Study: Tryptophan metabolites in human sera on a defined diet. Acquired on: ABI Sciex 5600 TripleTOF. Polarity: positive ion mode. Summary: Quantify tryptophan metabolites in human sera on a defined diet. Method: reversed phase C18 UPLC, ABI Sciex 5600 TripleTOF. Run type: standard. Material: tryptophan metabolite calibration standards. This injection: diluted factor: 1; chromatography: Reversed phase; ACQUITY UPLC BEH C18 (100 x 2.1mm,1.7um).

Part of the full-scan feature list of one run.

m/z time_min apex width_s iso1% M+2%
167.096 0.16 1.2e2 34 - -
125.117 0.16 8.7e1 9 - -
183.131 0.19 8.6e1 18 - -
161.981 0.23 5.9e1 18 - -
206.113 0.23 4.9e1 18 - -
172.881 0.31 1.1e2 9 - -
157.114 0.31 1.0e2 14 - -
198.100 0.31 1.0e2 16 - -
237.967 0.31 8.3e1 16 - -
355.156 0.31 8.0e1 18 - -
137.146 0.31 5.2e1 21 - -
126.103 0.31 4.5e1 18 - -
290.897 0.35 8.3e1 23 - -
218.891 0.39 2.0e2 11 - -
183.121 0.39 1.5e2 25 - -
138.069 0.39 1.5e2 7 - -
170.099 0.39 1.1e2 14 - -
260.917 0.39 1.0e2 21 - -
167.971 0.39 9.8e1 16 - -
179.126 0.39 9.7e1 34 - -
170.137 0.39 9.1e1 18 - -
181.070 0.39 8.6e1 23 - -
235.971 0.39 8.0e1 14 - -
225.114 0.39 7.8e1 21 - -
227.165 0.39 7.0e1 23 - -
96.669 0.42 7.1e1 48 - -
95.058 0.42 5.9e1 32 - -
105.944 0.42 5.8e1 37 - -
161.112 0.50 6.5e1 16 - -
199.130 0.54 8.1e1 14 - -
297.294 0.58 9.0e1 16 - -
124.051 0.58 8.3e1 48 - -
147.059 0.58 7.7e1 44 - -
153.106 0.58 6.8e1 16 - -
81.039 0.58 4.6e1 16 - -
181.144 0.62 1.7e2 12 - -
219.925 0.62 1.3e2 23 - -
263.896 0.62 1.3e2 16 - -
86.103 0.62 1.2e2 23 - -
84.003 0.62 9.0e1 46 - -
109.075 0.62 7.0e1 34 - -
201.910 0.65 2.1e2 16 - -
115.016 0.65 2.1e2 7 - -
104.017 0.65 1.7e2 16 - -
132.016 0.65 1.4e2 11 - -
145.048 0.65 1.3e2 21 - -
88.960 0.65 1.1e2 12 - -
221.181 0.65 1.1e2 18 - -
82.020 0.65 9.5e1 37 - -
141.109 0.65 8.8e1 16 - -
113.071 0.65 6.9e1 28 - -
69.038 0.65 6.8e1 28 - -
168.083 0.65 6.4e1 28 - -
97.109 0.65 5.8e1 23 - -
160.114 0.65 5.6e1 28 - -
56.015 0.65 4.8e1 21 - -
57.938 0.65 4.4e1 28 - -
114.065 0.69 1.8e2 21 - -
115.097 0.69 1.5e2 21 - -
279.193 0.69 1.4e2 18 - -
144.975 0.69 1.3e2 16 - -
99.957 0.69 9.3e1 30 - -
100.049 0.69 8.4e1 25 - -
102.022 0.73 8.6e1 51 - -
125.074 0.73 8.5e1 21 - -
68.998 0.73 7.4e1 16 - -
79.004 0.73 6.2e1 41 - -
126.104 0.73 5.3e1 23 - -
102.064 0.73 4.7e1 25 - -
127.985 0.77 2.4e2 14 - -
278.945 0.77 2.3e2 21 - -
117.970 0.77 2.3e2 32 - -
163.129 0.77 2.3e2 16 - -
234.008 0.77 2.2e2 34 - -
173.098 0.77 2.2e2 14 - -
139.054 0.77 2.1e2 16 - -
169.213 0.77 2.1e2 11 - -
140.976 0.77 2.0e2 9 - -
148.950 0.77 2.0e2 16 - -
385.353 0.77 2.0e2 18 - -
215.996 0.77 1.9e2 25 - -
154.103 0.77 1.9e2 9 - -
141.178 0.77 1.9e2 11 - -
355.151 0.77 1.9e2 18 - -
355.115 0.77 1.9e2 23 - -
195.140 0.77 1.8e2 21 - -
99.127 0.77 1.8e2 14 - -
369.362 0.77 1.8e2 18 - -
125.109 0.77 1.8e2 14 - -
188.110 0.77 1.7e2 14 - -
122.093 0.77 1.7e2 16 - -
257.278 0.77 1.7e2 16 - -
83.055 0.77 1.6e2 11 - -
160.980 0.77 1.5e2 14 - -
237.967 0.77 1.5e2 11 - -
155.195 0.77 1.5e2 11 - -
129.967 0.77 1.5e2 16 - -
153.071 0.77 1.5e2 18 - -
134.083 0.77 1.5e2 9 - -
96.052 0.77 1.5e2 11 - -
185.947 0.77 1.4e2 11 - -
373.147 0.77 1.4e2 39 - -
95.980 0.77 1.4e2 11 - -
53.847 0.77 1.3e2 9 - -
135.130 0.77 1.3e2 16 - -
132.976 0.77 1.3e2 37 - -
127.162 0.77 1.2e2 25 - -
191.129 0.77 1.2e2 23 - -
108.054 0.77 1.2e2 11 - -
196.905 0.77 1.2e2 14 - -
214.920 0.77 1.1e2 25 - -
184.117 0.77 1.0e2 18 - -
108.970 0.77 1.0e2 21 - -
234.889 0.77 1.0e2 9 - -
130.020 0.77 1.0e2 25 - -
224.098 0.77 9.9e1 18 - -
85.108 0.77 9.7e1 28 - -
113.143 0.77 9.4e1 14 - -
128.043 0.77 9.4e1 18 - -
99.089 0.77 8.8e1 25 - -
100.121 0.77 8.7e1 21 - -
169.140 0.77 8.6e1 25 - -
116.118 0.77 7.8e1 16 - -
182.084 0.77 7.4e1 18 - -
148.110 0.77 6.1e1 28 - -
381.327 0.81 1.2e2 18 - -
276.943 0.81 1.2e2 16 - -
201.031 0.81 9.8e1 23 - -
224.095 0.81 9.3e1 53 - -
103.966 0.81 8.5e1 48 - -
135.095 0.81 8.2e1 28 - -
137.004 0.81 7.9e1 16 - -
192.972 0.81 7.8e1 28 - -
105.079 0.81 6.8e1 21 - -
133.942 0.81 6.4e1 44 - -
138.001 0.81 6.3e1 34 - -
177.004 0.85 1.7e2 28 - -
158.170 0.85 1.4e2 37 - -
174.000 0.85 1.3e2 14 - -
234.972 0.85 1.3e2 32 - -
301.923 0.85 9.7e1 14 - -
143.950 0.85 9.1e1 34 - -
189.147 0.85 9.1e1 25 - -
196.909 0.85 9.1e1 16 - -
211.170 0.85 8.5e1 21 - -
170.100 0.85 7.9e1 30 - -
187.941 0.85 6.0e1 23 - -
55.008 0.88 5.4e1 21 - -
207.054 0.92 5.7e1 18 - -
218.952 0.96 2.3e2 25 - -
223.933 0.96 2.2e2 9 - -
213.947 0.96 2.2e2 28 - -
197.931 0.96 2.1e2 14 - -
253.985 0.96 2.0e2 21 - -
207.971 0.96 1.8e2 16 - -
210.962 0.96 1.1e2 25 - -
247.922 0.96 1.1e2 9 - -
235.970 0.96 1.0e2 18 - -
187.978 0.96 8.2e1 28 - -
174.133 0.96 6.9e1 18 - -
184.982 0.96 6.4e1 48 - -
123.128 0.96 4.8e1 12 - -
211.165 1.00 7.5e1 16 - -
72.086 1.00 6.9e1 28 - -
57.937 1.00 3.4e1 14 - -
143.047 1.04 1.6e2 25 - -
162.097 1.04 1.5e2 9 - -
237.116 1.04 1.2e2 14 - -
209.115 1.04 1.1e2 21 - -
156.119 1.04 8.3e1 18 - -
179.126 1.04 7.6e1 9 - -
91.512 1.04 5.6e1 12 - -
155.016 1.08 4.4e1 14 - -
133.041 1.11 5.4e1 16 - -
163.958 1.15 2.1e2 28 - -
371.366 1.15 1.1e2 21 - -
199.131 1.15 1.1e2 51 - -
186.136 1.15 7.5e1 34 - -
163.092 1.15 7.0e1 25 - -
118.937 1.19 2.3e2 9 - -
131.964 1.19 2.1e2 18 - -
132.974 1.19 1.6e2 7 - -
119.945 1.23 1.2e2 16 - -
113.142 1.23 1.1e2 21 - -
71.054 1.27 5.4e1 25 - -
226.128 1.31 7.1e1 18 - -
122.093 1.31 6.3e1 14 - -
53.942 1.31 4.1e1 21 - -
392.338 1.38 1.4e2 41 - -
185.944 1.38 1.2e2 16 - -
253.987 1.38 1.0e2 23 - -
160.981 1.38 9.9e1 18 - -
182.982 1.38 9.9e1 32 - -
234.890 1.38 9.2e1 16 - -
197.982 1.38 7.2e1 21 - -
203.075 1.42 2.2e2 18 - -
234.009 1.42 2.1e2 28 - -
246.891 1.42 1.9e2 30 - -
234.118 1.42 1.7e2 14 - -
369.363 1.42 1.7e2 16 - -
